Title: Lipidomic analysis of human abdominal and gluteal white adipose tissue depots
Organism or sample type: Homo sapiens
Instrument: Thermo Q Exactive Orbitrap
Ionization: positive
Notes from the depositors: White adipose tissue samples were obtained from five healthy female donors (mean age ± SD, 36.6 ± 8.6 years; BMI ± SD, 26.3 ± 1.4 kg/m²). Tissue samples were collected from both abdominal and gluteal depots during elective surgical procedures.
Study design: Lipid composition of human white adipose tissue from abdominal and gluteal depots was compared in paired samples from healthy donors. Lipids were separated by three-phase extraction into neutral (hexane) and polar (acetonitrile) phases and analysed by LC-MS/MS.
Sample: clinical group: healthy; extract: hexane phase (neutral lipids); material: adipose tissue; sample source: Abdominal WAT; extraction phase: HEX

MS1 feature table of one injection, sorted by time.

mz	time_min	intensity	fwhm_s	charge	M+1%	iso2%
416.365	8.93	1.0e6	11	1	31	-
469.367	8.93	6.6e5	14	1	33	-
454.322	8.93	2.5e5	11	-	-	-
433.368	8.93	1.3e5	14	-	-	-
454.867	8.93	7.4e4	117	-	-	-
546.402	8.93	6.4e4	43	-	-	-
271.190	8.93	5.7e4	38	-	-	-
447.385	8.98	2.2e5	19	-	-	-
557.415	8.98	7.9e4	32	-	-	-
598.507	8.98	6.2e4	32	-	-	-
287.242	8.98	5.0e4	19	-	-	-
383.332	9.02	1.4e5	32	-	-	-
656.583	9.02	6.4e4	53	-	-	-
371.280	9.02	6.3e4	99	-	-	-
449.362	9.02	6.2e4	19	-	-	-
269.176	9.02	5.6e4	22	-	-	-
924.272	9.07	3.8e5	11	-	-	-
925.273	9.07	3.8e5	11	1	79	-
607.393	9.07	3.6e5	8	-	-	-
349.061	9.07	6.8e4	69	-	-	-
301.142	9.11	6.7e5	149	-	-	-
554.419	9.11	6.3e4	30	-	-	-
470.352	9.11	6.1e4	32	-	-	-
385.155	9.11	6.1e4	32	-	-	-
586.439	9.16	3.2e5	11	-	-	-
533.419	9.20	1.5e5	11	-	-	-
443.833	9.20	7.5e4	184	-	-	-
645.469	9.25	6.0e4	43	-	-	-
302.233	9.25	5.6e4	32	-	-	-
565.388	9.29	1.7e6	19	1	33	8
640.589	9.29	3.0e5	21	1	37	-
383.316	9.29	2.4e5	21	-	-	-
336.129	9.29	1.2e5	229	-	-	-
314.278	9.29	6.5e4	61	-	-	-
261.149	9.29	6.4e4	16	-	-	-
275.201	9.29	5.9e4	35	-	-	-
863.792	9.29	5.8e4	56	-	-	-
547.401	9.34	8.6e5	13	1	31	-
647.424	9.34	6.6e5	11	1	47	-
569.383	9.34	6.2e5	13	1	40	-
738.524	9.34	4.5e5	11	-	-	-
710.493	9.34	3.0e5	11	-	-	-
558.474	9.34	2.2e5	24	1	35	-
592.459	9.34	2.2e5	11	-	-	-
519.442	9.34	1.0e5	13	-	-	-
740.640	9.34	9.6e4	299	-	-	-
319.285	9.34	8.3e4	168	-	-	-
525.393	9.34	6.1e4	16	-	-	-
700.236	9.38	1.6e6	13	1	63	47
554.479	9.42	4.7e5	13	1	39	-
559.435	9.42	3.8e5	13	-	-	-
557.415	9.42	7.7e4	58	-	-	-
262.889	9.42	5.9e4	48	-	-	-
536.167	9.47	1.1e6	16	1	50	31
485.362	9.47	3.6e5	27	-	-	-
501.336	9.47	1.4e5	11	-	-	-
411.173	9.47	8.7e4	117	-	-	-
782.652	9.47	7.5e4	11	-	-	-
725.614	9.47	6.7e4	157	-	-	-
702.865	9.47	6.6e4	48	-	-	-
337.274	9.47	6.5e4	11	-	-	-
615.489	9.47	6.1e4	48	-	-	-
257.100	9.47	6.1e4	35	-	-	-
490.871	9.47	5.3e4	19	-	-	-
256.963	9.47	5.0e4	21	-	-	-
468.338	9.51	1.5e6	13	1	29	-
493.391	9.51	3.6e5	13	1	30	-
580.495	9.51	2.2e5	16	-	-	-
328.082	9.51	1.1e5	333	-	-	-
503.412	9.51	9.2e4	35	-	-	-
257.191	9.51	9.1e4	171	-	-	-
370.129	9.51	8.8e4	157	-	-	-
363.229	9.51	8.5e4	61	-	-	-
308.280	9.51	8.0e4	173	-	-	-
375.845	9.51	7.5e4	250	-	-	-
259.191	9.51	7.3e4	19	-	-	-
270.280	9.51	6.9e4	66	-	-	-
837.775	9.51	5.8e4	29	-	-	-
607.393	9.56	9.4e5	11	-	-	-
624.420	9.56	4.9e5	8	-	-	-
652.451	9.56	4.3e5	11	-	-	-
301.901	9.56	7.1e4	85	-	-	-
575.504	9.56	6.4e4	29	-	-	-
328.257	9.56	5.7e4	45	-	-	-
376.271	9.60	7.6e4	74	-	-	-
513.420	9.60	5.9e4	72	-	-	-
641.839	9.65	7.7e4	144	-	-	-
289.274	9.65	7.1e4	176	-	-	-
371.280	9.65	5.6e4	13	-	-	-
460.335	9.69	4.4e5	11	-	-	-
624.522	9.69	1.5e5	19	-	-	-
598.507	9.69	7.7e4	35	-	-	-
391.108	9.69	6.1e4	35	-	-	-
306.243	9.69	5.7e4	45	-	-	-
570.476	9.73	7.7e4	19	-	-	-
486.380	9.73	7.2e4	35	-	-	-
532.386	9.73	6.4e4	43	2	104	-
344.244	9.73	6.1e4	37	-	-	-
562.485	9.78	1.1e5	29	-	-	-
328.358	9.78	7.1e4	152	-	-	-
337.236	9.78	7.0e4	37	-	-	-
416.375	9.82	1.8e5	93	-	-	-
836.736	9.82	8.2e4	232	-	-	-
396.908	9.82	7.3e4	141	-	-	-
317.116	9.82	6.9e4	37	-	-	-
539.409	9.87	2.5e5	35	1	44	-
606.511	9.87	1.9e5	11	-	-	-
906.778	9.87	8.5e4	173	-	-	-
269.175	9.87	7.4e4	43	-	-	-
642.473	9.87	7.3e4	40	-	-	-
412.854	9.87	6.9e4	61	-	-	-
779.660	9.87	5.5e4	27	-	-	-
273.186	9.91	8.1e4	197	-	-	-
522.599	9.96	2.5e5	37	1	43	-
596.489	9.96	1.8e5	16	-	-	-
647.424	9.96	1.5e5	21	-	-	-
758.572	9.96	8.4e4	40	-	-	-
454.294	9.96	6.7e4	13	-	-	-
998.292	10.04	3.1e5	11	-	-	-
552.434	10.04	1.4e5	19	-	-	-
575.505	10.04	5.6e4	29	-	-	-
632.528	10.09	2.3e5	8	-	-	-
272.223	10.09	5.9e4	80	-	-	-
325.238	10.09	5.9e4	21	-	-	-
722.595	10.09	5.5e4	32	-	-	-
335.126	10.18	5.2e5	61	-	-	-
519.440	10.18	2.1e5	45	1	31	-
469.330	10.18	1.5e5	56	-	-	-
618.350	10.18	1.1e5	384	-	-	-
573.851	10.18	1.0e5	256	-	-	-
349.061	10.18	7.4e4	51	-	-	-
491.376	10.18	6.5e4	27	-	-	-
417.347	10.18	6.3e4	16	-	-	-
531.488	10.22	2.6e5	11	-	-	-
255.196	10.22	5.9e4	21	-	-	-
546.402	10.22	5.4e4	11	-	-	-
393.299	10.27	4.7e5	61	-	-	-
509.506	10.27	4.3e5	16	1	37	-
259.133	10.27	9.5e4	165	-	-	-
261.112	10.27	8.3e4	202	-	-	-
374.064	10.27	6.6e4	53	-	-	-
521.320	10.31	5.3e5	13	-	-	-
447.384	10.31	3.3e5	171	-	-	-
554.428	10.31	1.4e5	32	-	-	-
429.262	10.31	8.8e4	51	-	-	-
294.241	10.31	8.5e4	19	-	-	-
518.458	10.35	1.0e6	19	1	35	-
300.896	10.35	2.3e5	676	-	-	-
686.557	10.35	1.5e5	16	-	-	-
511.356	10.35	1.2e5	13	-	-	-
736.611	10.35	1.2e5	48	-	-	-
624.849	10.35	1.0e5	176	-	-	-
514.485	10.35	9.9e4	32	-	-	-
651.868	10.35	8.3e4	141	-	-	-
838.749	10.35	7.7e4	53	-	-	-
656.584	10.35	7.4e4	27	-	-	-
494.355	10.35	6.4e4	11	-	-	-
495.835	10.35	6.3e4	51	-	-	-
369.352	10.40	1.6e6	16	1	28	-
357.148	10.40	8.8e5	21	1	16	-
473.400	10.40	8.7e5	16	1	36	-
531.442	10.40	6.9e5	19	1	36	-
371.164	10.40	6.8e5	21	1	24	-
780.636	10.40	4.8e5	16	1	44	-
343.132	10.40	3.9e5	24	-	-	-
672.544	10.40	3.8e5	16	1	50	-
580.496	10.40	3.3e5	11	-	-	-
385.179	10.40	3.1e5	19	-	-	-
585.451	10.40	2.1e5	13	-	-	-
642.533	10.40	1.7e5	69	-	-	-
511.474	10.40	1.3e5	46	-	-	-
365.278	10.40	1.2e5	11	-	-	-
950.804	10.40	1.2e5	11	-	-	-
477.098	10.40	1.2e5	11	-	-	-
497.458	10.40	1.0e5	35	-	-	-
442.126	10.40	1.0e5	482	-	-	-
608.527	10.40	9.8e4	11	-	-	-
415.107	10.40	9.1e4	226	-	-	-
659.289	10.40	8.8e4	48	-	-	-
656.550	10.40	8.8e4	13	-	-	-
257.100	10.40	8.6e4	19	-	-	-
768.707	10.40	7.7e4	171	-	-	-
524.505	10.44	3.0e5	11	-	-	-
662.502	10.44	2.8e5	13	-	-	-
546.489	10.44	2.0e5	11	-	-	-
299.111	10.44	1.9e5	205	-	-	-
528.500	10.44	1.3e5	46	-	-	-
881.760	10.44	1.0e5	51	1	57	-
907.779	10.44	7.9e4	117	-	-	-
272.945	10.44	7.3e4	173	-	-	-
904.765	10.44	6.9e4	82	-	-	-
554.516	10.49	2.8e5	11	-	-	-
576.499	10.49	2.5e5	11	-	-	-
514.377	10.49	1.3e5	16	-	-	-
477.393	10.49	9.1e4	11	-	-	-
561.450	10.53	1.7e6	11	1	35	-
556.495	10.53	1.3e6	11	1	37	-
774.254	10.53	1.2e6	13	1	74	54
577.445	10.53	9.7e5	8	1	38	-
279.181	10.53	7.3e4	213	-	-	-
